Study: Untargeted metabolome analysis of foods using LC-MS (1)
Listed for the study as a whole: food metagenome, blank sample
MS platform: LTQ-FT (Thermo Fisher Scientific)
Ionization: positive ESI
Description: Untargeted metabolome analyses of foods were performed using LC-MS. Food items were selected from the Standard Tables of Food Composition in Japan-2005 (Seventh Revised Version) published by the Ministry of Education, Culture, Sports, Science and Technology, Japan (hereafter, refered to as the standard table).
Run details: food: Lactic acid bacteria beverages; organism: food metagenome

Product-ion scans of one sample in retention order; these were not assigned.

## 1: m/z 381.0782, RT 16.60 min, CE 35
      mass  Abundance
---------------------
  218.9556        100
  363.1185         58
  201.0601         32
  362.2589         27
  338.3474         20
  291.1967         15
  205.0989         13
  314.3918         11
  345.1036         10
  183.0517          7
  334.8390          6
  229.0607          5
  265.0665          5
  344.2247          5
  285.2780          5
  303.0587          5
  281.1872          4
  337.3596          4

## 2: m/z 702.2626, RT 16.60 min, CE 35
      mass  Abundance
---------------------
  640.8778        100
  378.4456         32
  547.7199         16

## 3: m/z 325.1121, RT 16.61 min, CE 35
      mass  Abundance
---------------------
  289.9096        100
  269.1737         74
  308.0569         25
  272.0745         24
  259.7124         15
  268.1588         15
  254.1692          6
  270.1611          5
  163.9522          5
  248.0234          5
  258.8200          4
  145.9141          4
  285.8929          3
  242.0079          3
  280.2225          3
  253.3133          3
  236.1425          3
  226.0180          2

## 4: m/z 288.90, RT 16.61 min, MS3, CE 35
      mass  Abundance
---------------------
  271.1229        100
  253.0421         31
  241.0968         20
  229.0472         20
  211.0134         20
  172.8265         10
  243.0273         10
  128.8161         10
  111.0188         10
  207.1532          9
  144.7382          7
  233.1222          6
  203.0608          6
  195.0484          6
  116.7555          4
  261.0277          4
  228.3893          4
  127.1402          4

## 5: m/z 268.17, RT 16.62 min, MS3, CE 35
      mass  Abundance
---------------------
  212.0280        100
  252.0794          3
  149.1672          2
  213.4382          2
  144.1786          2

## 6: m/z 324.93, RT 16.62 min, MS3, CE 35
      mass  Abundance
---------------------
  289.0062        100
  271.1207         44
  162.9312         34
  259.0424         15
  307.2486         12
  296.3331          9
  158.5273          7

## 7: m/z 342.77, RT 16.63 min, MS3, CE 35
      mass  Abundance
---------------------
  324.2557        100
  180.0890         50
  144.9098         43
  162.2631         29
  223.0166         25
  315.1815         25
  271.3112         22
  325.0758         18
  282.0406         17

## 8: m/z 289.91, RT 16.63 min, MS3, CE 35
      mass  Abundance
---------------------
  272.0535        100
  260.3832         44
  145.8947         31
  271.2061         25
  196.2075         15
  218.1692         15
  226.0184         13
  254.3056         12
  186.1072         11
  241.3409         10
  207.9965          8
  145.2520          7

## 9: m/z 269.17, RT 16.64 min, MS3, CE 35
      mass  Abundance
---------------------
  213.1969        100
  212.1288         36
  253.2884          7
  183.9509          5
  214.0962          2

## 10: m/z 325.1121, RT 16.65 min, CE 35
      mass  Abundance
---------------------
  288.9547        100
  307.0038         31
  271.0491         27
  268.1816         24
  162.9431         19
  144.9030         13
  259.1045         12
  269.1974         11
  252.9307         10
  288.2576         10
  126.9410          8
  240.9144          8
  229.0375          8
  247.0883          5
  216.8471          4
  135.0541          3
  198.9077          3
  295.0579          2

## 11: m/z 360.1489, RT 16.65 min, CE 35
      mass  Abundance
---------------------
  325.0063        100
  342.9945         72
  342.1983         16
  324.2788         10
  288.9485         10
  306.8384          7
  258.8260          4
  276.7849          4
  162.8526          3
  198.1201          3
  179.9055          3
  323.2146          2
  127.0469          1
  270.0701          1
  180.7985          1

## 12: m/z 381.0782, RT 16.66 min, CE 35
      mass  Abundance
---------------------
  291.1412        100
  363.1470         70
  218.9849         47
  289.9301         44
  200.9489         29
  345.1714         26
  362.1357         14
  335.2552         10
  321.2816          8
  288.7660          7
  364.6558          7
  351.0695          6
  280.9390          6
  315.1374          5
  210.1425          5
  277.2002          5
  323.3403          4
  324.1971          4

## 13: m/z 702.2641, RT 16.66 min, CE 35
      mass  Abundance
---------------------
  620.9229        100
  359.9771         10
  450.2727          8
  684.1481          7

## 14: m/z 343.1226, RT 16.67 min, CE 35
      mass  Abundance
---------------------
  324.9663        100
  324.2729         16
  325.9210         10
  162.8416          7
  297.0603          5
  261.9875          4
  315.1184          4
  307.1955          3
  114.0628          3
  253.2664          3
  108.9797          3
  300.1376          2
  261.1344          2
  299.2523          2
  289.2969          2
  150.0620          2
  277.0357          1
  271.0045          1

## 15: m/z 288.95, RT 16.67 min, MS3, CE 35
      mass  Abundance
---------------------
  271.0521        100
  252.9929         34
  229.2224         19
  240.9064         13
  203.0280         12
  211.1098          9
  134.9460          9
  180.9863          8
  261.2913          7
  235.1241          6
  127.0277          6
  168.7276          6
  200.9085          5
  116.7845          4
  243.2523          4
  149.2112          3
  105.1811          3
  144.8696          3

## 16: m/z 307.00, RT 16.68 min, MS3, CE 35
      mass  Abundance
---------------------
  289.0625        100
  144.9721         14
  163.2576         12
  270.8949         11
  279.1173         10
  243.0254          6
  219.2658          6
  202.9842          5
  261.3325          5
   98.8786          5
  198.8654          4
  204.0682          4
  192.9731          4
  224.9897          3
  241.0025          3

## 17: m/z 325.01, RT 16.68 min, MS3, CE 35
      mass  Abundance
---------------------
  289.0660        100
  162.8898         55
  288.3457         43
  144.9559         41
  270.9162         30
  306.9559         27
  296.9598         11
  216.9052          8
  258.8192          7
  126.7618          6
  225.1175          5
  240.8989          3

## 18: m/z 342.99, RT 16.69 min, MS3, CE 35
      mass  Abundance
---------------------
  325.0696        100
  312.1506         21
  215.1786         16
  281.1275         12
  273.2969          8
  180.9936          8

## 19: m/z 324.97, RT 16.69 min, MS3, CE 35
      mass  Abundance
---------------------
  163.8896        100
  279.1431         56
  271.2677         51
  307.1958         51
  116.9876         44
  253.2587         36
  289.2825         34
  268.8136         29
  237.2125         29

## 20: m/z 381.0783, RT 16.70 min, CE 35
      mass  Abundance
---------------------
  290.2563        100
  219.1155         35
  200.8475         21
  363.0296         21
  291.2000         20
  371.8241          8
  296.0817          7
  345.0279          5
  217.1642          4
  315.2485          4
  304.3206          3
  270.2634          3
  302.9720          3
  339.3081          3
  187.0071          3
  228.0229          3
  241.1727          2
  334.7262          1

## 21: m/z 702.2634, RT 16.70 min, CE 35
      mass  Abundance
---------------------
  461.5654        100
  458.7074         66
  656.3884         51
  683.3618         11

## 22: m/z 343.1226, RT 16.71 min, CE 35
      mass  Abundance
---------------------
  324.9048        100
  326.0584          9
  307.0227          7
  271.1335          6
  297.1199          6
  306.1526          4
  289.9262          4
  301.1919          4
  198.8436          4
  278.9805          4
  253.1339          3
  315.3378          3
  308.1493          3
  180.9478          3
  265.1307          3
  299.2860          2
  176.9611          2
  208.9415          2

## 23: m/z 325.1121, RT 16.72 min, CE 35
      mass  Abundance
---------------------
  269.1717        100
  268.1965         26
  290.0363         25
  308.1280         14
  270.2091         13
  260.0088          7
  272.1891          7
  213.2216          6
  289.3408          4
  212.2262          3
  281.9929          3
  235.8320          2
  317.0893          2
  127.1436          2
  163.9586          2
  238.0651          2
  162.8217          2
  245.1864          2

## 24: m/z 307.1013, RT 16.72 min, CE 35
      mass  Abundance
---------------------
  288.9933        100
  271.0277         20
  260.9631         15
  228.9576         10
  162.9417         10
  253.0753          9
  279.0954          8
  246.9398          6
  241.0092          6
  145.0523          6
  199.1352          6
  243.0918          6
  258.9460          5
  265.1077          4
  217.0052          4
  211.0431          4
  117.0228          3
  224.9576          2

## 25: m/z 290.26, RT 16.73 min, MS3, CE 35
      mass  Abundance
---------------------
  281.7187        100
  200.6230         97
  183.7308         29

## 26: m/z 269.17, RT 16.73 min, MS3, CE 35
      mass  Abundance
---------------------
  213.1434        100
  212.1234         31
  253.2242          9
  254.3489          3

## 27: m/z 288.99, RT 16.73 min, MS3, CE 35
      mass  Abundance
---------------------
  270.9805        100
  202.8971         32
  259.2341         30
  261.0636         27
  201.0357         22
  187.1180         18
  127.0747         17
  206.8475         16
  245.1561         15
  205.0083         11
  193.2765         10
  209.0576          9
  225.1103          9
  226.8718          8
  252.9664          5
  198.9801          4
  217.1455          4
  260.2375          4

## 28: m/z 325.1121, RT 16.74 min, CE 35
      mass  Abundance
---------------------
  289.8968        100
  271.9301         28
  308.0965         28
  268.8717         19
  164.1088         12
  254.0262         12
  270.3173         11
  229.9793         10
  241.8730          6
  260.2427          6
  162.9137          4
  144.8304          4
  248.0673          4
  234.8134          3
  242.8455          3
  236.2228          3
  214.9605          3
  174.8863          3

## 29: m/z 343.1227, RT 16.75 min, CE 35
      mass  Abundance
---------------------
  324.9781        100
  324.2758         12
  180.8828          8
  307.1708          7
  325.9111          5
  297.2645          4
  260.3088          4
  209.0726          2
  281.1136          2
  217.1411          2
  214.9261          2
  258.9232          1
  249.1407          1
  255.1613          1
  237.2735          1
  277.2496          1

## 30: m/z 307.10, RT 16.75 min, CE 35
      mass  Abundance
---------------------
  289.0120        100
  271.0259         28
  261.1035         15
  163.0664          9
  229.0618          8
  247.0627          7
  253.0734          7
  240.8878          7
  127.0095          7
  243.1101          6
  279.0777          6
  199.1084          6
  144.9447          6
  259.0396          4
  181.0314          4
  233.1254          4
  210.8945          3
  222.9478          2

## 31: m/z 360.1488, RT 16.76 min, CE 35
      mass  Abundance
---------------------
  325.7507        100
  344.1693         92
  290.0622         20
  277.1174         19
  315.2570         15
  181.0026         13
  282.1294         12
  271.1881          9
  229.1261          7
  153.1318          5
  163.0867          5
  324.7293          5
  163.8672          5
  307.7809          4
  183.1589          3
  307.1610          3
  219.1405          2
  241.1671          2

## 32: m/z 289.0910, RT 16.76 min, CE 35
      mass  Abundance
---------------------
  271.0818        100
  280.0340         55
  207.9969         26
  253.0890         18
  144.9874         14
  127.0226         13
  199.0359         12
  243.0332         11
  228.9146          9
  261.0361          8
  224.8907          8
  162.9843          6
  223.0557          6
  240.9938          5
  247.0698          5
  211.0636          4
  177.1044          4
  206.9247          4

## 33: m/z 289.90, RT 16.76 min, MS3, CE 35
      mass  Abundance
---------------------
  272.1349        100
  222.9575         34
  230.3703         31
  254.0953         20

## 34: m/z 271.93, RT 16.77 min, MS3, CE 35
      mass  Abundance
---------------------
  157.9836        100
  126.0545         60
  193.1373         53

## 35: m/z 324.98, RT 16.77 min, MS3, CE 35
      mass  Abundance
---------------------
  307.0746        100
  277.0607         60
  289.0303         36
  265.0643         31
  307.7228         27
  225.0662         18
  297.4280         13
  247.0517         11
  281.3537          9

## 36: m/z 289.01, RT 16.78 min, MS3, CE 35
      mass  Abundance
---------------------
  271.1028        100
  240.9734         35
  261.0941         33
  145.1539         21
  225.0591         18
  243.1077         17
  245.7786         16
  187.1391         12
  179.0708         10
  111.1626         10
  126.9138          9
  211.0327          9
  247.3546          8
  198.9525          7
  258.2475          7
  168.9249          7
  252.8221          7
  253.4701          7

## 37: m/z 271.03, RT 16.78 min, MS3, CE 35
      mass  Abundance
---------------------
  253.2511        100
  225.1096         92
  152.1612         57
  180.7164         50
  159.5455         45
  114.9128         39
  235.3750         37
  162.8675         30
  210.9324         29
  241.3894         28
  169.1597         26
  243.4205         21

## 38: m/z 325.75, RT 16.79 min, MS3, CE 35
      mass  Abundance
---------------------
  186.3825        100
  290.0589         37

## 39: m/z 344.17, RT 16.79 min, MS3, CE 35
      mass  Abundance
---------------------
  325.9998        100
  307.9395         26
  217.1752         23
  284.3008          9

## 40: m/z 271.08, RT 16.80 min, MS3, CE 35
      mass  Abundance
---------------------
  253.0131        100
  243.0423         50
  211.1848         32
  225.0551         21
  235.0353         20
  223.1676         18
  205.2202         16
  247.1669         16
  193.1075         16
  228.9660         14
  197.0572         13
  127.1119          9
   96.9571          9
  207.2181          8
  239.2540          6
  214.8822          5
  189.9264          5
  145.2576          5

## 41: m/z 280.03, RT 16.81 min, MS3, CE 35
      mass  Abundance
---------------------
  271.0493        100
  199.1330         57
  250.2676         17
  163.0546          8
  190.2020          6
  180.8277          6
  145.0121          6
  208.0289          5
  117.1132          2

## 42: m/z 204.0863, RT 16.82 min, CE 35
      mass  Abundance
---------------------
  168.0280        100
  114.0034         60
  143.9623         53
  186.0163         51
  125.9344         44
  156.0344         23
  138.0098         22
  145.0447         15
   95.9517         14
  150.0263          7
  127.0130          7
  187.0983          6
   83.9496          5
  162.0203          4
  163.0401          3
  174.0723          3
   96.9505          3
   84.9198          2

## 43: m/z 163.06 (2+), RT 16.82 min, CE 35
      mass  Abundance
---------------------
  144.9123        100
  116.9551         76
  134.9037         29
  126.9311         15
  114.8789          9
   96.9747          7
  102.7702          7
   84.9421          4
   98.9537          1
  106.9987          1

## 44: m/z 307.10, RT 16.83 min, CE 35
      mass  Abundance
---------------------
  289.1491        100
  271.0807         27
  162.9434         13
  261.0286         12
  243.0120          9
  240.9906          7
  229.0629          6
  181.1123          5
  246.7878          5
  144.8247          5
  199.0713          5
  258.9108          5
  217.0218          5
  279.1182          4
  253.0008          4
  225.0134          4
  127.0610          3
  276.9257          3

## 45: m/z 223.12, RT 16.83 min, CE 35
      mass  Abundance
---------------------
  205.0045        100
  176.9036         43
  186.9608         26
  162.9066         15
  195.0302         12
  159.0479          8
  179.0238          5
  169.0257          5
  126.9395          5
  144.9294          5
  180.9511          5
  207.0086          4
   96.9359          4
  167.0969          3
  150.9831          2
  193.0950          2
  149.0809          2
  138.9256          2

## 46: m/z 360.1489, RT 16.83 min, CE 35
      mass  Abundance
---------------------
  325.9945        100
  343.9900         68
  325.3424         45
  343.1973         44
  289.8853         12
  324.7414         11
  308.0548         10
  277.8503          8
  315.2913          6
  260.0522          6
  342.1484          6
  198.0954          5
  300.9507          4
  180.9552          3
  333.2680          3
  164.0426          3
  199.1003          3
  288.8711          3

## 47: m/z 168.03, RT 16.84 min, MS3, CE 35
      mass  Abundance
---------------------
  109.9150        100
  126.0189         88
  150.0306         81
  137.9225         35
  126.9815         15
  139.9651          7
   98.9382          4
  107.8268          4
  122.0780          3
   69.1478          3
   97.7730          3
  123.8878          2
   96.7238          2

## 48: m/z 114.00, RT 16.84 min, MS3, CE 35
      mass  Abundance
---------------------
   95.8902        100

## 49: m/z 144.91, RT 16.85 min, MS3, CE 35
      mass  Abundance
---------------------
  127.0304        100
   84.9727         68
   99.0183         26
  115.0003         11
  110.9517         10
   71.0705          8
   96.8902          8
   81.0548          6
   86.7434          5
  116.9168          5
   82.9551          3
  100.8913          3

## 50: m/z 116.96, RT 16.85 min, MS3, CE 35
      mass  Abundance
---------------------
   98.8241        100
   68.9522         38
   70.8426         31
   73.1562          4
   81.1496          2

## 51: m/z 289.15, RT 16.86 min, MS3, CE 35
      mass  Abundance
---------------------
  271.0359        100
  253.0930         29
  228.9930         22
  201.0197         21
  243.1569         19
  261.3589         15
  126.9104         13
  216.8055         12
  260.6955         10
  247.3139         10
  259.1254          9
  225.3394          9
  116.9747          8
  145.1043          8
  187.0793          8
  199.4423          7
  197.0535          7
  230.0973          6

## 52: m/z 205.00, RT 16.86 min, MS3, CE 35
      mass  Abundance
---------------------
  177.1049        100
  186.8849         81
  163.0623         32
  149.1584         30
  121.0208         20
  158.9640         14
  134.9529         10
  191.2705          7
  136.9382          7
  134.1314          4
  175.2357          4
   65.6153          3
  169.3743          3

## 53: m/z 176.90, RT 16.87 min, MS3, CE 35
      mass  Abundance
---------------------
  148.9886        100
  159.0921         23
  121.1064          6

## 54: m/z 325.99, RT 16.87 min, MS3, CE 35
      mass  Abundance
---------------------
  290.0297        100
  210.7570         72
  272.1306         48
  289.1373         26
  144.3989         24

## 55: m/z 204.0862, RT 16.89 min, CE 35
      mass  Abundance
---------------------
  167.9364        100
  186.0203         60
  143.9412         58
  113.9769         57
  125.9835         44
  155.9474         26
  137.9716         23
  145.0036         14
   95.9480         13
  187.0867         11
  149.9302          7
  126.9418          6
   83.9715          6
  162.0465          4
   96.9650          3
  162.8982          3
   84.9915          3
  174.0483          3

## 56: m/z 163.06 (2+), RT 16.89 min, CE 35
      mass  Abundance
---------------------
  144.9135        100
  116.8845         74
  134.8353         24
  126.9796         11
  114.7294          6
   96.9293          5
  102.9126          5

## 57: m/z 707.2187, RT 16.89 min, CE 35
      mass  Abundance
---------------------
  365.1135        100
  535.8522          6
  347.1697          4
  238.1889          3
  642.7324          3
  509.6013          2

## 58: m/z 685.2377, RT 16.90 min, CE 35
      mass  Abundance
---------------------
  342.3226        100
  668.3318         79
  271.2094         59
  649.0518         53
  486.8663         50
  649.7513         38
  404.4263         26
  325.1051         24
  501.3190         21
  559.3238         18
  586.4035         18
  564.7703         18
  256.0289         15
  341.2264         13
  666.3204         13
  468.2975         12
  463.3621         11
  523.3188         11

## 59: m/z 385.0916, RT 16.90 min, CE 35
      mass  Abundance
---------------------
  367.0905        100
  294.9911         66
  325.1125         46
  349.0714         31
  277.0004         27
  306.9725          9
  259.1286          8
  336.9876          7
  264.8975          4
  354.9104          4
  331.1267          3
  251.0437          2
  300.9005          2
  318.8210          2
  223.2348          1
  375.4037          1

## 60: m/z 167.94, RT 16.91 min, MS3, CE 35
      mass  Abundance
---------------------
  109.8865        100
  126.0061         96
  150.0126         47
  137.9839         27
   98.8606          6
  126.9587          6
  123.9999          4
   97.8558          3
  137.3393          3
  108.0789          2
  140.1108          2
   96.0067          1
  122.1252          1
   80.2449          1

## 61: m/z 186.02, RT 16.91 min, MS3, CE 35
      mass  Abundance
---------------------
  167.9734        100
  125.9579         84
  155.9845         38
  143.9581         17
  126.9061          7
   95.9863          6
  137.9296          5
   97.8268          5
   84.0904          4
  109.9947          4
   79.8223          4
   84.8428          2

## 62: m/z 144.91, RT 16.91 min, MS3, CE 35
      mass  Abundance
---------------------
  126.8669        100
   84.8046         47
   98.8944         31
  115.0381         22
  100.9716         18
   96.9521         17
  108.8668         15
   81.1879          9
   56.8251          7
   86.9203          5
   74.6752          4

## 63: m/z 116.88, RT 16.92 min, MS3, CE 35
      mass  Abundance
---------------------
   99.0050        100
   68.7598         39
   70.7394          7
   72.7095          3
   81.0458          2
   56.9203          2

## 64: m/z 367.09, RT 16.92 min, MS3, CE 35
      mass  Abundance
---------------------
  349.0137        100
  336.9207         27
  276.9880         18
  306.8063         17
  331.0843         11
  301.0336          4
  258.7593          4
  329.7840          2
  223.0476          2
  265.0364          2
  313.0862          2
  259.3625          1
  247.3701          1
  319.0125          1

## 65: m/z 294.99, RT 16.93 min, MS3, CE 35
      mass  Abundance
---------------------
  277.0598        100
  265.1660         20
  259.1780          9
  163.0220          4
  228.5891          3
  286.0093          2

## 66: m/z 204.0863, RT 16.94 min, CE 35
      mass  Abundance
---------------------
  167.9287        100
  186.0178         62
  113.8592         60
  143.9547         57
  125.9641         42
  156.0504         28
  137.8762         23
  144.9297         15
   95.9350         14
  187.0527         12
  149.9806         10
  126.9841          9
  162.0034          6
   83.9480          5
   97.0396          3
   60.0448          3
   84.8930          2
  110.0070          2

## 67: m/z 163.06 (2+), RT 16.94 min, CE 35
      mass  Abundance
---------------------
  144.9513        100
  116.8931         77
  134.9072         28
  126.9502         12
   96.8968          7
  114.9727          7
  102.8127          6
   84.9381          3
   98.9143          2
  114.3370          2
   90.9771          1

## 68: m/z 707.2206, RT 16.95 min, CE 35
      mass  Abundance
---------------------
  365.1946        100
  689.7289          2
  544.1503          2

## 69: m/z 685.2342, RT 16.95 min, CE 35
      mass  Abundance
---------------------
  666.7513        100
  533.3235         86
  643.4055         77
  438.4673         46
  649.9628         36
  467.2630         30
  439.3954         29
  450.2509         28
  342.8543         26
  318.1644         23
  655.1197         20
  667.3996         17
  497.6514         14
  468.4123         14
  604.5579         10
  340.8328          9
  301.2863          7
  463.5537          6

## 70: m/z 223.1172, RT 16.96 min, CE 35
      mass  Abundance
---------------------
  204.8837        100
  176.8882         47
  162.9576         30
  186.9999         26
  169.0388         11
  158.9468          8
  181.0065          5
  195.0762          4
  193.0108          4
  205.8734          4
  146.9630          4
  139.0158          3
   96.9331          3
  161.2005          3
  141.0157          3
  179.1065          3
  148.9529          3
  132.9613          2

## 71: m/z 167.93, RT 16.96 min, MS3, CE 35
      mass  Abundance
---------------------
  125.9366        100
  109.9482         96
  149.9949         57
  137.8726         15
  107.8816          9
  121.9943          7
   98.8112          4
  140.3365          3
   95.9563          2
  126.7552          1
   98.0197          1

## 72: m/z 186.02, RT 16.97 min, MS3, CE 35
      mass  Abundance
---------------------
  168.0573        100
  125.9330         73
  156.0162         19
  144.0851          7
  138.0589          6
  123.8755          3
  140.0679          2
  110.5390          2
   83.8014          2
  150.0190          1
   80.9799          1
  121.8456          1

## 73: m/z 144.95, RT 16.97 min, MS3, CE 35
      mass  Abundance
---------------------
  127.0212        100
   84.9914         71
  115.0446         19
  102.9007         12
   98.9047         11
  116.8152         10
   87.0471          5
   81.0269          5
   77.0659          4
  108.7375          2
   70.8172          2
  100.5985          2
   72.9790          1

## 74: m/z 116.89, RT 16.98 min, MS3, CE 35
      mass  Abundance
---------------------
   98.8908        100
   68.9102         40
   70.8073         24
   80.9446          9
   73.0064          3
